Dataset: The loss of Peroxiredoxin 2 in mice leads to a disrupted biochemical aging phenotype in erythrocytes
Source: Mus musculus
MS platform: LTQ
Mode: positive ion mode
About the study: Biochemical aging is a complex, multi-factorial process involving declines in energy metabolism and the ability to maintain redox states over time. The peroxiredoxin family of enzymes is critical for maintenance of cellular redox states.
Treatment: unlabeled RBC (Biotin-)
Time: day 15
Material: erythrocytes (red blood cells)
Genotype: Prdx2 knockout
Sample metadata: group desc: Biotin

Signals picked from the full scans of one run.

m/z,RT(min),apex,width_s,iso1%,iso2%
820.6,5.93,6.7e4,2,-,-
428.2,5.93,6.7e4,2,-,-
842.5,5.93,5.8e4,3,53,-
375.3,5.93,5.6e4,2,38,-
429.3,5.93,4.8e4,4,33,-
840.6,5.93,4.8e4,3,-,-
383.5,5.93,4.7e4,6,-,-
445.4,5.93,4.6e4,4,-,-
844.2,5.93,4.2e4,4,-,-
447.4,5.93,4.0e4,4,-,-
839.7,5.93,4.0e4,3,-,-
434.4,5.93,3.5e4,2,-,-
853.8,5.93,2.8e4,1,-,-
442.3,5.93,2.8e4,4,-,-
864.7,5.93,2.8e4,3,-,-
321.3,5.93,2.6e4,2,-,-
682.4,5.93,2.5e4,4,-,-
372.3,5.93,2.4e4,2,-,-
850.8,5.93,2.2e4,4,-,-
463.4,5.93,2.1e4,4,-,-
914.4,5.93,2.1e4,5,-,-
465.3,5.93,2.0e4,2,-,-
857.5,5.93,2.0e4,3,-,-
346.2,5.93,1.7e4,10,-,-
736.6,5.93,1.7e4,3,-,-
748.5,5.93,1.6e4,5,-,-
909.3,5.93,1.6e4,3,-,-
358.2,5.93,1.5e4,3,-,-
752.4,5.93,1.5e4,2,-,-
616.1,5.93,1.5e4,5,-,-
886.5,5.93,1.5e4,8,-,-
476.2,5.93,1.4e4,7,-,-
561.5,5.93,1.4e4,5,-,-
462.5,5.93,1.2e4,6,-,-
547.4,5.93,4.7e4,3,-,-
548.1,5.93,4.3e4,3,-,-
268.2,5.93,3.3e4,5,-,-
705.8,5.93,2.9e4,8,-,-
377.3,5.93,2.6e4,12,-,-
896.9,5.93,2.6e4,3,-,-
